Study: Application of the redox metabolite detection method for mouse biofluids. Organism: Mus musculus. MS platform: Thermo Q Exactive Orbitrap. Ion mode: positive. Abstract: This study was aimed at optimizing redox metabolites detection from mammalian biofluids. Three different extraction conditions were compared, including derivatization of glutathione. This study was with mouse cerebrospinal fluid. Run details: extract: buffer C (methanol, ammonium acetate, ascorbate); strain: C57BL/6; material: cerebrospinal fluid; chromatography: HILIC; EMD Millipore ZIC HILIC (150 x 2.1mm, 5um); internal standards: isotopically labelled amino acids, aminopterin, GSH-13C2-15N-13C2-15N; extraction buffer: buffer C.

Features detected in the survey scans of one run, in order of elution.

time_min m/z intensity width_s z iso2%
1.95 299.161 5.5e4 9 - -
1.95 148.025 4.5e4 121 - -
1.95 444.404 3.1e4 26 - -
1.95 240.142 3.0e4 27 - -
1.95 343.187 2.9e4 9 - -
1.95 118.086 2.4e4 8 - -
1.97 260.149 4.7e4 9 - -
1.97 288.180 4.2e4 11 - -
1.97 185.117 2.5e4 18 - -
2.00 400.305 4.5e4 48 - -
2.00 577.413 4.4e4 65 - -
2.00 239.127 3.6e4 18 - -
2.00 243.122 3.6e4 12 - -
2.00 249.206 3.4e4 15 - -
2.00 125.096 2.6e4 62 - -
2.02 758.219 9.1e4 30 - -
2.02 832.239 5.0e4 23 1 -
2.02 305.268 4.5e4 121 - -
2.02 510.311 3.9e4 110 - -
2.02 314.232 3.1e4 8 - -
2.05 236.222 1.1e5 21 - -
2.05 270.242 6.5e4 9 - -
2.05 308.206 5.9e4 9 - -
2.05 173.153 4.8e4 11 - -
2.05 208.190 4.6e4 11 - -
2.05 101.060 4.6e4 112 - -
2.05 284.221 3.3e4 8 - -
2.05 412.290 2.6e4 8 - -
2.07 361.094 1.2e5 9 - -
2.07 217.107 9.7e4 13 - -
2.07 115.112 8.3e4 13 - -
2.07 263.148 7.5e4 8 - -
2.07 280.175 5.8e4 9 - -
2.07 348.201 5.7e4 12 - -
2.07 384.295 3.2e4 8 - -
2.07 150.128 2.3e4 12 - -
2.10 214.180 9.7e4 37 - -
2.10 363.091 4.1e4 6 - -
2.10 834.237 3.8e4 14 - -
2.10 181.122 2.7e4 12 - -
2.12 415.042 5.3e4 50 - -
2.12 370.279 5.0e4 8 - -
2.12 186.149 3.8e4 9 - -
2.12 112.076 2.6e4 9 - -
2.15 273.253 1.2e5 22 - -
2.15 613.350 9.6e4 15 - -
2.15 240.194 8.9e4 15 - -
2.15 200.164 7.7e4 14 - -
2.15 142.086 3.5e4 15 - -
2.17 252.078 1.4e5 13 - -
2.17 128.062 1.2e5 12 - -
2.17 165.010 1.2e5 18 - -
2.17 129.070 1.1e5 13 - -
2.17 239.996 1.0e5 12 - -
2.17 116.062 1.0e5 13 - -
2.17 141.010 9.2e4 15 - -
2.17 225.195 6.7e4 18 - -
2.17 556.440 5.1e4 21 - -
2.17 153.070 5.0e4 12 - -
2.17 167.007 4.9e4 15 - -
2.17 934.872 4.7e4 15 - -
2.20 109.101 7.7e4 13 - -
2.20 448.349 5.8e4 12 - -
2.20 191.043 5.8e4 13 - -
2.22 165.028 1.0e5 13 - -
2.22 476.305 8.6e4 12 - -
2.22 249.115 8.4e4 12 - -
2.22 168.039 8.2e4 15 - -
2.22 234.149 7.1e4 18 - -
2.22 520.332 6.0e4 12 - -
2.22 811.755 5.8e4 10 - -
2.22 358.201 5.1e4 140 - -
2.22 373.233 5.0e4 9 - -
2.22 432.237 4.5e4 16 - -
2.25 151.031 9.9e4 15 - -
2.25 91.054 5.8e4 21 - -
2.25 79.021 4.7e4 30 - -
2.25 198.185 4.4e4 7 - -
2.27 229.199 6.5e4 18 - -
2.27 304.248 6.3e4 24 - -
2.27 449.293 4.8e4 7 - -
2.27 159.157 4.5e4 59 - -
2.30 336.310 6.2e4 261 - -
2.30 190.050 4.7e4 10 - -
2.30 315.144 3.7e4 6 - -
2.32 193.143 1.4e5 13 - -
2.32 852.794 9.4e4 18 - -
2.32 246.065 8.7e4 10 - -
2.32 372.258 7.8e4 10 - -
2.32 236.084 7.1e4 19 - -
2.32 226.069 6.7e4 9 - -
2.32 400.305 3.8e4 29 - -
2.32 141.091 3.3e4 36 - -
2.35 251.094 7.7e4 9 - -
2.35 796.735 7.1e4 13 - -
2.35 280.175 5.7e4 9 - -
2.35 712.641 5.7e4 9 - -
2.35 838.780 5.1e4 8 - -
2.35 364.341 5.1e4 149 - -
2.35 332.998 3.9e4 10 - -
